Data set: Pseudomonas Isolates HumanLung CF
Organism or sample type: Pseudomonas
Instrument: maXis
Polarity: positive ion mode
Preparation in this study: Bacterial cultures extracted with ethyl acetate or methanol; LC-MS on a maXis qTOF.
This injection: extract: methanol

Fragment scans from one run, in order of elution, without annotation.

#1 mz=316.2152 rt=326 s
mz_values: [63.0144, 141.1651, 144.0450, 146.0606, 146.9442, 147.0697, 155.0711, 159.0686, 160.0588, 161.0774, 163.0430, 174.0548, 175.0581, 188.0683, 189.0757, 189.8645, 200.1119, 201.1224, 202.0829, 203.0430, 228.1407, 238.2090, 245.2221, 249.1761, 266.3217, 270.7267, 275.8118, 276.8736, 278.3123, 286.9896, 297.3400, 307.1941, 310.1585, 313.3535, 314.1627, 314.2123]
intensity_values: [16, 16, 17, 22, 19, 23, 22, 23, 19, 15, 16, 17, 29, 17, 18, 18, 23, 17, 24, 18, 21, 18, 16, 18, 16, 22, 22, 19, 21, 17, 17, 16, 17, 18, 19, 100]

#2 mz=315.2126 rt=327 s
mz_values: [82.0062, 108.9606, 109.1372, 114.0577, 130.0639, 141.1225, 146.0607, 149.0625, 159.0658, 167.0668, 175.0605, 176.0549, 188.0677, 189.0810, 200.1137, 201.0832, 202.0848, 202.8902, 208.9403, 210.0924, 211.1811, 211.9480, 212.7715, 213.1577, 226.9431, 258.1477, 270.1381, 275.9378, 295.2020, 296.3299, 312.2124, 313.1583, 313.2132, 313.3563, 313.6696]
intensity_values: [52, 34, 33, 41, 35, 34, 38, 36, 34, 35, 100, 33, 48, 31, 30, 31, 40, 37, 44, 33, 36, 43, 31, 39, 36, 39, 44, 35, 33, 89, 33, 34, 65, 58, 31]

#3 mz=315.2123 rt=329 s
mz_values: [62.0548, 130.0482, 136.0102, 139.0413, 144.0431, 146.0585, 149.9777, 159.0672, 170.0716, 170.9758, 175.0647, 186.0488, 188.0695, 189.0928, 192.9732, 200.0072, 201.0837, 214.0829, 214.9777, 215.1411, 218.9637, 229.9781, 230.8843, 240.0159, 240.9230, 241.2320, 263.1918, 296.3319, 297.3364, 299.1403, 310.9451, 312.0724, 313.1700, 313.2041, 313.2290, 313.3549]
intensity_values: [20, 28, 29, 29, 20, 27, 33, 32, 26, 21, 18, 20, 45, 21, 23, 19, 21, 22, 23, 31, 29, 21, 30, 30, 21, 21, 25, 100, 20, 23, 23, 21, 20, 96, 57, 49]

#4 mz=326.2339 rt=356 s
mz_values: [82.0136, 94.0809, 109.1022, 127.1175, 127.1466, 159.0712, 161.1337, 163.0590, 166.1607, 169.0173, 172.0751, 174.9825, 175.1063, 177.0416, 179.8564, 179.9098, 190.0189, 219.1199, 236.9648, 247.9475, 259.9387, 262.1311, 267.2710, 270.9636, 283.9819, 284.9149, 285.2777, 285.8930, 287.2913, 290.8804, 303.2880, 305.9760, 311.3419, 324.2354]
intensity_values: [29, 27, 31, 42, 25, 100, 33, 32, 37, 25, 72, 31, 32, 27, 25, 27, 30, 30, 34, 29, 31, 27, 58, 37, 26, 27, 73, 30, 26, 30, 29, 29, 29, 36]

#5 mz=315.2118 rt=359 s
mz_values: [120.0398, 132.0459, 135.0026, 139.1281, 146.0666, 168.1362, 170.0742, 170.0950, 175.0602, 187.0898, 188.0671, 198.0870, 199.0988, 213.9112, 216.1784, 242.9006, 255.1201, 255.7433, 258.9161, 275.1523, 291.8759, 293.9015, 296.2976, 296.3327, 297.3329, 309.0358, 312.2572, 313.2113, 313.2383, 313.3550]
intensity_values: [38, 46, 45, 47, 49, 39, 41, 68, 100, 36, 38, 35, 62, 44, 46, 35, 38, 36, 35, 35, 38, 40, 39, 61, 72, 43, 30, 71, 82, 76]

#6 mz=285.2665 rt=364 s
mz_values: [59.9229, 81.1115, 97.1000, 132.0893, 135.0558, 147.0195, 147.0695, 148.0710, 156.0271, 158.1018, 161.0527, 162.0517, 172.9537, 174.0624, 175.0624, 177.1633, 184.9513, 186.0554, 187.0508, 188.0692, 189.0765, 192.8682, 193.1253, 197.0913, 201.0805, 202.0865, 205.1957, 242.2282, 258.9417, 263.9672, 268.2712, 283.1172, 283.2228]
intensity_values: [9, 12, 9, 12, 13, 13, 23, 11, 10, 10, 22, 11, 9, 11, 100, 10, 13, 58, 11, 22, 12, 12, 12, 9, 12, 10, 12, 13, 10, 13, 10, 9, 16]

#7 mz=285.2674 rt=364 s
mz_values: [55.9730, 89.8883, 102.0937, 115.0481, 139.1045, 143.1440, 146.0579, 147.0654, 147.9570, 153.1251, 160.8329, 163.9976, 174.0569, 175.0625, 176.0736, 184.0727, 186.0554, 187.0787, 188.0671, 193.1555, 200.1083, 201.0749, 205.9857, 208.9491, 209.1908, 221.0944, 227.2042, 228.1048, 242.1969, 243.2261, 253.8124, 257.0175, 281.9196, 283.1906, 283.2304]
intensity_values: [14, 11, 12, 14, 12, 11, 14, 15, 10, 12, 13, 14, 25, 100, 12, 17, 50, 13, 43, 10, 13, 12, 15, 11, 14, 13, 11, 17, 11, 11, 12, 11, 12, 12, 32]

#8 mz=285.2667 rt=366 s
mz_values: [79.0406, 88.8950, 105.0338, 105.9043, 114.8838, 142.0368, 146.0607, 147.0700, 158.0291, 158.0591, 160.0382, 174.0533, 175.0623, 176.0709, 186.0534, 187.0585, 188.0700, 194.8377, 196.2511, 200.0689, 201.0772, 201.1877, 202.0890, 207.0694, 207.9838, 215.2050, 216.1108, 225.9701, 227.0482, 239.1748, 274.3372, 283.2213, 283.2508]
intensity_values: [24, 16, 16, 24, 20, 19, 17, 16, 16, 23, 18, 31, 97, 16, 100, 24, 67, 16, 21, 16, 16, 21, 21, 19, 17, 18, 16, 21, 18, 18, 21, 42, 17]

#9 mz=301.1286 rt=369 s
mz_values: [84.9183, 108.9524, 115.9526, 148.0586, 150.9342, 152.0608, 162.0920, 174.0543, 186.2170, 194.9703, 208.9434, 211.1553, 216.1284, 224.1553, 224.9245, 228.1049, 231.8950, 238.1635, 245.0480, 245.0700, 247.1205, 258.2503, 261.1072, 269.2169, 279.9886, 283.1739, 284.2229, 285.2939, 299.0849, 299.1572]
intensity_values: [40, 50, 53, 44, 49, 41, 47, 39, 60, 48, 39, 54, 52, 40, 39, 43, 49, 55, 43, 37, 38, 41, 63, 59, 50, 100, 47, 54, 45, 49]

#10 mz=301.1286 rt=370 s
mz_values: [133.0858, 140.0660, 151.1054, 157.0352, 159.0764, 162.9342, 170.9575, 175.0615, 190.9605, 201.0806, 231.1805, 236.9092, 239.9479, 244.0896, 245.0777, 257.2427, 261.0365, 262.2563, 262.9496, 268.3166, 272.1238, 284.0921, 284.1591, 288.2288, 299.1707, 299.2280]
intensity_values: [56, 49, 66, 53, 54, 49, 48, 87, 44, 47, 86, 46, 57, 44, 100, 52, 62, 56, 60, 62, 51, 60, 44, 57, 60, 53]

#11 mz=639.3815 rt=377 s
mz_values: [116.0363, 155.0667, 170.0950, 177.1156, 214.1703, 243.1211, 245.1043, 275.8821, 287.1533, 298.0984, 306.8465, 329.8263, 331.2190, 365.1366, 379.6812, 383.0813, 397.1741, 412.1070, 429.7332, 450.2668, 502.9203, 513.2899, 525.8120, 557.1876, 567.2841, 567.8814, 570.0077, 575.3693, 580.8136, 613.1108, 627.7512, 637.2089]
intensity_values: [89, 72, 59, 89, 62, 70, 64, 100, 64, 62, 93, 77, 80, 57, 61, 98, 61, 64, 57, 64, 59, 64, 93, 61, 64, 62, 64, 90, 77, 62, 69, 59]

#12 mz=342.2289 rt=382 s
mz_values: [75.9699, 156.0865, 158.0616, 159.0638, 160.1309, 171.0667, 172.0753, 176.0392, 184.0820, 185.0867, 198.0938, 227.1231, 240.1358, 281.1583, 297.2398, 301.1392, 323.3404, 326.1734]
intensity_values: [87, 70, 62, 71, 100, 72, 54, 86, 65, 72, 74, 54, 52, 55, 52, 52, 71, 36]

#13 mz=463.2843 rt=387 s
mz_values: [64.9417, 165.0973, 172.0698, 188.0730, 201.0378, 212.2173, 215.0849, 219.8265, 243.1174, 248.9313, 263.9534, 265.9095, 283.9037, 291.8744, 293.0177, 293.1744, 299.8832, 308.8774, 336.1941, 351.4306, 358.9945, 376.9400, 377.1912, 378.2082, 381.2208, 382.2627, 395.1333, 399.9973, 420.8645, 447.4005, 450.5399, 459.9989]
intensity_values: [50, 55, 35, 44, 45, 56, 41, 39, 38, 37, 49, 58, 40, 37, 50, 39, 42, 54, 38, 39, 42, 41, 100, 55, 36, 38, 38, 54, 36, 29, 45, 39]

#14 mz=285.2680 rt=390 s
mz_values: [107.0868, 111.0767, 125.1326, 132.0523, 139.1089, 143.8134, 146.0589, 146.1109, 157.9962, 166.9715, 171.1366, 174.0516, 175.0617, 186.0540, 188.0694, 195.1735, 195.9498, 199.0621, 200.0797, 201.0744, 210.8311, 214.0881, 214.9361, 224.9091, 237.0894, 241.1261, 244.1418, 256.0035, 262.8876, 265.2156, 266.2860, 267.1439, 270.2620, 272.0149, 283.7394]
intensity_values: [15, 14, 14, 15, 15, 17, 24, 16, 14, 17, 14, 13, 42, 100, 25, 15, 13, 13, 19, 24, 13, 13, 14, 15, 13, 17, 19, 15, 14, 17, 14, 16, 13, 13, 14]

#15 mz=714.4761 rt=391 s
mz_values: [74.0518, 95.0849, 97.0977, 111.1187, 125.1304, 149.1279, 151.1467, 155.0117, 164.0134, 169.1926, 177.1706, 184.0588, 209.0810, 281.2646, 289.9772, 311.2564, 313.2690, 317.7314, 321.2737, 387.7245, 434.1484, 473.5788, 484.8339, 551.4882, 575.5002, 576.5080, 577.5158, 578.5198, 579.9345, 581.8000, 623.0519, 663.2136, 678.7582, 696.8867, 711.3905, 712.5479]
intensity_values: [6, 6, 6, 5, 5, 6, 5, 5, 6, 4, 6, 5, 5, 5, 5, 5, 7, 6, 5, 4, 4, 6, 7, 4, 14, 14, 100, 17, 5, 4, 6, 5, 5, 6, 4, 5]

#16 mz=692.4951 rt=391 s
mz_values: [109.1039, 135.1179, 136.0052, 158.0213, 239.2452, 257.2436, 270.9594, 281.2581, 282.2908, 311.3022, 313.2854, 314.2723, 330.9937, 332.0552, 362.2404, 366.9287, 372.6874, 441.6602, 443.8876, 487.8004, 536.9286, 549.4849, 549.5428, 550.5056, 551.5018, 552.5037, 552.5882, 553.5076, 554.5090, 554.8075, 560.9359, 599.8936, 607.8293, 629.7454, 636.2584, 688.5118]
intensity_values: [9, 9, 10, 9, 9, 11, 10, 9, 13, 9, 11, 9, 9, 10, 10, 11, 9, 9, 9, 9, 9, 38, 9, 15, 100, 80, 10, 19, 11, 9, 9, 10, 12, 9, 12, 10]

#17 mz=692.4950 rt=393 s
mz_values: [95.0848, 107.0806, 109.0986, 117.1532, 163.1446, 221.2211, 239.2341, 258.0130, 282.2789, 298.9293, 313.2690, 315.0061, 387.2113, 424.3899, 456.4039, 469.9441, 497.1256, 509.1716, 523.0215, 527.9385, 549.4834, 550.4832, 551.4990, 552.5067, 553.5007, 557.8199, 574.7804, 593.0847, 593.1283, 602.8890, 604.1746, 604.9868, 629.2941, 663.5259, 667.1854, 690.9583]
intensity_values: [11, 9, 9, 11, 9, 8, 9, 8, 8, 8, 7, 8, 7, 8, 8, 8, 8, 7, 8, 9, 16, 13, 100, 41, 12, 7, 8, 7, 10, 8, 7, 7, 10, 7, 8, 9]

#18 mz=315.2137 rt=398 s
mz_values: [64.9785, 92.0056, 100.0350, 133.0118, 146.0601, 154.9544, 162.0534, 166.2059, 174.0522, 175.0594, 176.0676, 188.0657, 193.8910, 220.9397, 228.1039, 229.0455, 236.8899, 249.9018, 250.0591, 255.2173, 260.7172, 260.9583, 265.1860, 267.0296, 271.1881, 276.9526, 296.3276, 313.2001, 313.2590, 313.3550]
intensity_values: [21, 17, 15, 23, 17, 17, 20, 16, 19, 18, 17, 22, 16, 19, 16, 17, 20, 15, 19, 21, 18, 19, 20, 16, 17, 22, 33, 46, 18, 100]

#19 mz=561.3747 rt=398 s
mz_values: [135.0019, 249.1537, 267.1695, 268.1656, 274.9727, 277.0089, 315.8467, 333.1430, 335.0889, 335.2747, 413.8517, 419.1062, 481.9064, 520.2667, 523.3302, 536.4848, 547.7797]
intensity_values: [100, 68, 73, 59, 63, 80, 86, 68, 83, 66, 64, 64, 59, 63, 59, 86, 64]

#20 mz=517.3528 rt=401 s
mz_values: [182.1466, 275.0053, 326.0481, 336.8354, 355.8560, 381.1924, 392.1436, 397.2350, 414.8597, 465.3387, 468.9943, 514.8251, 515.2857, 515.3264, 515.3806]
intensity_values: [100, 61, 66, 49, 68, 65, 59, 55, 70, 51, 72, 52, 52, 58, 58]

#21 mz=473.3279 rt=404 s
mz_values: [170.1018, 197.9822, 225.0995, 226.8703, 233.1287, 241.0822, 264.9978, 315.8995, 325.7321, 340.8424, 371.9489, 385.0131, 388.9037, 393.8872, 398.2153, 400.3663, 403.4934, 413.8068, 413.8756, 427.8642, 428.0782, 441.2657, 470.3355, 471.7563]
intensity_values: [72, 75, 93, 63, 100, 68, 79, 65, 70, 88, 72, 63, 86, 75, 68, 63, 67, 65, 68, 88, 72, 81, 93, 67]

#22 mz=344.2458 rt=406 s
mz_values: [85.0756, 93.9317, 98.1375, 128.0651, 159.0670, 162.0537, 172.0773, 176.9504, 186.0901, 188.0725, 190.0807, 212.1124, 214.1283, 227.0292, 230.8890, 250.9092, 251.0006, 270.1763, 274.7679, 275.8839, 288.1328, 306.2490, 309.7515, 326.2432, 327.1953, 327.2314, 329.0985, 342.2414, 342.2704, 342.4055]
intensity_values: [18, 13, 15, 21, 100, 13, 15, 14, 28, 19, 16, 21, 14, 14, 16, 17, 16, 14, 17, 14, 18, 18, 16, 18, 14, 15, 15, 12, 22, 13]

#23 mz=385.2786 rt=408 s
mz_values: [215.0990, 236.0120, 257.1280, 274.0593, 285.0910, 311.1925, 314.2749, 326.9795, 328.1607, 360.2463, 364.7279, 367.3698, 379.8962]
intensity_values: [81, 87, 85, 100, 77, 83, 94, 89, 79, 96, 79, 81, 81]

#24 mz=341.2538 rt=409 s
mz_values: [61.9839, 127.1458, 130.0656, 135.0018, 159.0678, 168.2126, 171.0842, 209.0719, 219.1745, 282.9081, 293.9476, 299.1627, 300.1823, 302.0813, 307.9995, 314.3207, 322.3487, 323.9319, 324.7991, 331.9744, 334.8374, 339.1695, 339.2622, 339.3717]
intensity_values: [31, 42, 36, 66, 57, 32, 49, 32, 33, 46, 32, 38, 37, 38, 44, 32, 70, 32, 34, 38, 38, 32, 53, 100]

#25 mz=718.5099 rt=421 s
mz_values: [239.2365, 265.2524, 462.3003, 575.5027, 576.5057, 577.5173, 578.5212, 579.5253, 716.5137]
intensity_values: [5, 4, 3, 11, 6, 100, 42, 5, 4]

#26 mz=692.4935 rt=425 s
mz_values: [109.0979, 157.1175, 193.9694, 219.2050, 222.2350, 222.2706, 239.2385, 243.1330, 243.9497, 252.7639, 254.2529, 258.9158, 271.0844, 281.1451, 282.2733, 283.2859, 313.2842, 370.9691, 395.9613, 410.7626, 421.3146, 435.7679, 450.0216, 469.1868, 520.7773, 549.4930, 550.4829, 551.4064, 551.4999, 551.6774, 551.9205, 552.5018, 552.5938, 553.5157, 578.1452, 671.1202]
intensity_values: [5, 5, 5, 6, 5, 6, 9, 5, 7, 7, 5, 6, 6, 7, 6, 6, 6, 6, 8, 7, 5, 6, 6, 6, 6, 31, 12, 8, 100, 6, 6, 50, 6, 15, 6, 6]

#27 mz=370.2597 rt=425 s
mz_values: [120.0506, 131.1692, 144.0429, 146.0391, 158.0606, 158.8306, 159.0694, 162.0531, 172.0763, 172.9640, 173.0847, 175.0613, 176.0717, 183.0672, 186.0878, 189.1145, 208.9204, 226.2156, 228.1449, 230.1138, 236.0376, 269.2137, 272.1698, 283.1371, 308.2420, 308.9900, 309.2063, 309.8546, 312.2233, 321.9632, 323.2105, 323.9478, 326.6609, 335.2906, 336.2568, 352.2559]
intensity_values: [30, 26, 22, 20, 27, 28, 79, 31, 100, 31, 25, 41, 23, 23, 20, 22, 25, 22, 21, 21, 21, 24, 40, 23, 29, 21, 34, 23, 20, 23, 20, 23, 22, 22, 21, 22]

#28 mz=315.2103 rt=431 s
mz_values: [59.0698, 83.8732, 104.0680, 117.0682, 126.0881, 140.9560, 147.0637, 174.0553, 187.0607, 191.0414, 191.8260, 200.0813, 203.9132, 210.2524, 214.9174, 219.0206, 225.2273, 245.1584, 249.9231, 256.8786, 258.1878, 259.9396, 261.0090, 270.1824, 286.2812, 293.8961, 296.3265, 297.1833, 297.3274, 306.1652, 312.0949, 312.1956, 313.2057, 313.2490, 313.3626]
intensity_values: [27, 28, 26, 58, 25, 32, 27, 27, 27, 30, 24, 27, 26, 28, 27, 27, 25, 25, 25, 23, 25, 25, 25, 27, 33, 26, 37, 25, 41, 29, 34, 40, 100, 62, 51]

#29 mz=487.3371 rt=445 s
mz_values: [209.1144, 210.9571, 233.9979, 265.3118, 291.2380, 307.8108, 315.0088, 330.7175, 340.1229, 348.0732, 374.7478, 384.2173, 389.1631, 397.7275, 404.0020, 408.0876, 416.2313, 417.2062, 421.1455, 432.0980, 433.3232, 443.8616, 449.1824, 454.2636, 458.2375, 482.9033, 485.2191, 485.2825, 485.7584]
intensity_values: [82, 88, 61, 86, 84, 79, 67, 63, 75, 89, 100, 68, 79, 84, 65, 68, 91, 65, 61, 67, 61, 65, 72, 72, 100, 86, 79, 74, 63]

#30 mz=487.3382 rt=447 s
mz_values: [129.9923, 180.9022, 228.9727, 259.0168, 262.0326, 264.8973, 276.2011, 305.1810, 316.0058, 388.8769, 395.2634, 398.2002, 400.1601, 407.6982, 425.9411, 428.2315, 430.7346, 432.2101, 438.7124, 443.7488, 444.0632, 484.2820, 485.2867, 485.3291, 485.4036]
intensity_values: [53, 47, 33, 32, 35, 42, 37, 33, 32, 41, 37, 32, 37, 47, 35, 30, 41, 32, 37, 47, 33, 48, 100, 50, 35]

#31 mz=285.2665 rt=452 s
mz_values: [64.0872, 97.9672, 97.9888, 105.9480, 121.1045, 125.1404, 132.1129, 133.0855, 137.1294, 146.0564, 147.0662, 163.1410, 170.0285, 173.1562, 175.0609, 176.0642, 178.1720, 186.0554, 188.0664, 189.0792, 200.0786, 201.0706, 201.1044, 202.0819, 203.9019, 205.0173, 219.0856, 231.1124, 236.1060, 240.9213, 242.2419, 243.1710, 261.1282, 266.7951, 267.2015, 269.0489]
intensity_values: [28, 28, 23, 23, 30, 31, 22, 24, 22, 31, 23, 22, 28, 22, 100, 23, 31, 54, 30, 60, 23, 24, 39, 53, 28, 29, 23, 30, 22, 28, 22, 22, 27, 25, 23, 22]

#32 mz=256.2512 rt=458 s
mz_values: [102.0925, 132.0468, 134.0481, 137.0970, 141.8317, 165.1655, 211.2235, 219.0683, 220.1622, 223.0621, 232.9282, 237.0949, 237.1868, 251.9188]
intensity_values: [69, 96, 83, 85, 94, 71, 100, 77, 77, 77, 67, 75, 77, 71]

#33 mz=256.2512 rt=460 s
mz_values: [144.1348, 151.0967, 159.0424, 173.7984, 175.0598, 175.1546, 177.1590, 186.0640, 187.0583, 188.1621, 195.9151, 196.9752, 199.9099, 215.8939, 232.9250, 240.1346]
intensity_values: [64, 64, 61, 100, 79, 71, 73, 74, 81, 71, 52, 81, 77, 79, 74, 74]

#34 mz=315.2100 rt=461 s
mz_values: [133.9536, 144.0870, 149.0322, 149.0565, 156.0132, 169.1347, 173.9139, 175.0634, 186.0582, 189.9130, 191.2178, 218.0269, 257.1859, 288.9036, 293.8932, 294.9208, 296.3258, 297.2147, 297.3314, 299.2662, 313.1439, 313.1686, 313.2100, 313.3564]
intensity_values: [39, 51, 47, 51, 41, 61, 48, 100, 54, 38, 45, 50, 49, 50, 40, 45, 58, 38, 44, 39, 42, 44, 63, 93]

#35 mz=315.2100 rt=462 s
mz_values: [113.0537, 147.0737, 160.9908, 174.0558, 175.0686, 180.9560, 187.0612, 189.1051, 201.0230, 237.0705, 257.1983, 271.8899, 273.8949, 296.3394, 297.3300, 299.2355, 313.2033, 313.3745]
intensity_values: [38, 38, 65, 100, 63, 39, 45, 53, 41, 46, 44, 45, 48, 95, 46, 43, 42, 42]

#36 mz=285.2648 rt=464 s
mz_values: [113.0579, 146.0608, 146.8807, 153.0673, 154.0659, 157.0838, 163.1489, 175.0635, 176.0690, 181.0577, 186.0533, 188.0749, 199.0586, 201.0511, 202.0834, 207.2573, 226.1665, 227.1641, 258.2716, 265.2411]
intensity_values: [16, 18, 18, 15, 18, 26, 17, 100, 22, 27, 52, 32, 18, 19, 28, 19, 16, 19, 27, 17]

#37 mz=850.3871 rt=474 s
mz_values: [270.0751, 270.9817, 329.2399, 436.1619, 458.2086, 521.4174, 549.2169, 601.5331, 639.6669, 651.2635, 697.3983, 736.4778, 737.4567, 762.4891, 775.9045, 782.4251, 782.4697, 796.9125, 804.4628, 847.4521, 848.4308]
intensity_values: [26, 36, 31, 28, 35, 32, 26, 27, 32, 26, 26, 30, 26, 30, 28, 28, 30, 37, 31, 23, 100]

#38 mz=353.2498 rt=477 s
mz_values: [91.0549, 95.0897, 113.1341, 131.8319, 162.0148, 165.8002, 166.1053, 174.9020, 185.0906, 226.9482, 249.0845, 252.1020, 262.7613, 266.1524, 296.0839, 310.3055, 313.1934, 321.3078, 329.1677, 334.2812, 335.2933, 338.3388, 339.3314, 341.2364, 348.2001, 351.1880, 351.2756]
intensity_values: [92, 90, 100, 84, 69, 94, 69, 69, 94, 90, 96, 84, 76, 76, 75, 78, 76, 94, 78, 69, 94, 57, 86, 78, 69, 82, 53]

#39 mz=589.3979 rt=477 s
mz_values: [215.9079, 218.9151, 221.1135, 236.8560, 243.0171, 270.1765, 289.2386, 304.2598, 305.2642, 306.2652, 307.2357, 309.1947, 310.2775, 311.1964, 321.2414, 353.2606, 377.2993, 426.2127, 452.2101, 453.2982, 454.8458, 473.7396, 511.6180, 521.1902, 582.0892, 587.3032, 587.5564]
intensity_values: [17, 14, 12, 15, 14, 14, 13, 100, 50, 31, 16, 12, 13, 17, 12, 12, 13, 15, 15, 17, 15, 12, 13, 12, 13, 15, 13]

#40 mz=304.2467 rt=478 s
mz_values: [149.0274, 172.1942, 175.0809, 184.9200, 197.2435, 224.0557, 238.9798, 262.8547, 279.1922, 280.2804, 288.9002, 301.7911, 302.1676, 302.2167]
intensity_values: [74, 61, 84, 65, 94, 100, 56, 69, 58, 77, 79, 65, 66, 66]
